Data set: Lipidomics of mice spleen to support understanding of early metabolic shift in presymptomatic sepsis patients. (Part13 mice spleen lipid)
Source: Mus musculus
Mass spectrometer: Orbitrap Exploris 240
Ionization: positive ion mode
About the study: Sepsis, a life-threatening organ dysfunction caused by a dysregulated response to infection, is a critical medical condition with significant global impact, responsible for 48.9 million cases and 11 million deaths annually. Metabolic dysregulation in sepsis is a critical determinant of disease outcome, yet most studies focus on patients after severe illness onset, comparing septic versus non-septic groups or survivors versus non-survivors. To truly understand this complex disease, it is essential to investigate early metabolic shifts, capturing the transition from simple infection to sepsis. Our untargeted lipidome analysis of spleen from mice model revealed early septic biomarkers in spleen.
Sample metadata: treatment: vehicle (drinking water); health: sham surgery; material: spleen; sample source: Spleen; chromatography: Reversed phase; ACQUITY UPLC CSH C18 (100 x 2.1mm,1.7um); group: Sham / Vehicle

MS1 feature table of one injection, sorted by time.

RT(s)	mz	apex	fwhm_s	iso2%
584	1147.215	1.9e5	7	-
585	869.653	4.1e5	8	-
585	1132.201	2.5e5	13	-
585	884.692	2.3e5	8	-
585	821.048	1.9e5	6	-
585	424.778	5.2e5	9	-
585	900.572	5.0e5	9	-
585	720.549	3.9e5	9	-
585	830.502	3.9e5	7	-
585	865.641	3.4e5	10	-
585	917.556	3.2e5	11	-
585	836.514	3.1e5	11	-
585	884.526	2.7e5	8	-
585	969.570	2.2e5	8	-
586	770.606	1.7e6	10	-
586	814.535	1.2e6	10	15
586	1104.171	1.1e6	10	-
586	778.576	7.8e5	12	-
586	966.561	3.1e5	10	67
586	994.559	3.0e5	7	-
586	825.558	2.9e5	10	-
586	962.539	2.8e5	10	-
586	202.653	2.6e5	9	-
586	647.457	2.5e5	8	-
587	924.270	1.4e6	10	-
587	809.586	1.1e6	10	-
587	203.086	5.0e5	12	-
587	883.688	3.7e5	8	-
587	822.090	3.3e5	5	-
587	829.576	3.0e5	5	-
587	786.506	2.7e5	13	-
587	803.583	2.4e5	5	-
587	890.540	2.1e5	10	-
587	258.098	1.9e5	38	-
587	824.611	1.8e5	12	-
587	894.555	8.3e5	10	-
587	927.269	5.7e5	10	-
587	833.086	3.3e5	7	-
587	901.575	3.0e5	8	-
587	866.645	2.1e5	9	-
587	854.634	1.9e5	10	-
588	824.556	5.5e5	9	-
589	808.584	2.2e6	10	-
589	868.654	3.2e5	10	-
589	881.159	3.0e5	5	-
589	482.493	2.8e5	8	-
589	840.215	2.4e5	8	-
589	684.202	1.9e5	14	-
589	890.282	9.6e5	9	77
589	877.159	6.2e5	11	-
589	596.224	1.8e5	67	-
589	909.201	1.8e5	9	67
590	858.598	4.4e5	10	-
590	919.114	4.3e5	7	-
590	558.422	2.0e5	18	-
591	915.116	1.6e6	9	77
591	950.249	2.2e6	9	74
591	901.136	7.4e5	7	32
591	879.158	5.3e5	9	-
591	920.202	3.9e5	11	-
592	918.116	7.8e5	8	-
592	818.566	3.8e5	11	-
592	344.228	1.9e5	74	-
593	899.139	6.8e5	7	-
593	900.139	6.4e5	9	-
593	796.575	2.2e5	20	-
593	839.626	4.3e5	11	-
593	921.203	3.9e5	9	-
593	1075.231	2.3e5	9	-
593	862.250	2.0e5	7	-
593	908.201	1.9e5	9	-
594	692.523	7.7e5	10	16
594	1072.234	3.3e5	10	104
594	819.572	2.0e5	10	-
595	809.654	4.0e5	11	-
595	1048.202	3.5e5	11	18
595	852.249	3.2e5	46	-
595	587.465	2.0e5	11	-
597	815.214	5.3e5	9	62
597	850.251	4.7e5	17	-
597	582.509	2.2e5	9	-
597	1100.267	3.6e5	11	93
599	796.621	6.2e5	19	-
601	782.608	2.2e5	12	-
602	1080.814	1.9e5	8	-
603	750.544	1.2e6	13	-
604	733.623	3.0e5	13	-
605	1002.246	4.3e5	11	-
605	1004.247	3.6e5	11	35
605	1058.312	3.7e5	11	88
606	760.238	5.6e5	12	58
606	1031.278	3.2e5	13	48
607	768.554	3.9e5	11	-
607	1003.248	3.6e5	11	-
607	728.558	1.8e5	13	-
608	564.535	2.5e5	9	-
609	748.586	1.1e6	13	24
609	1030.280	4.7e5	13	-
609	989.187	2.3e5	9	-
609	1012.268	2.4e6	11	90
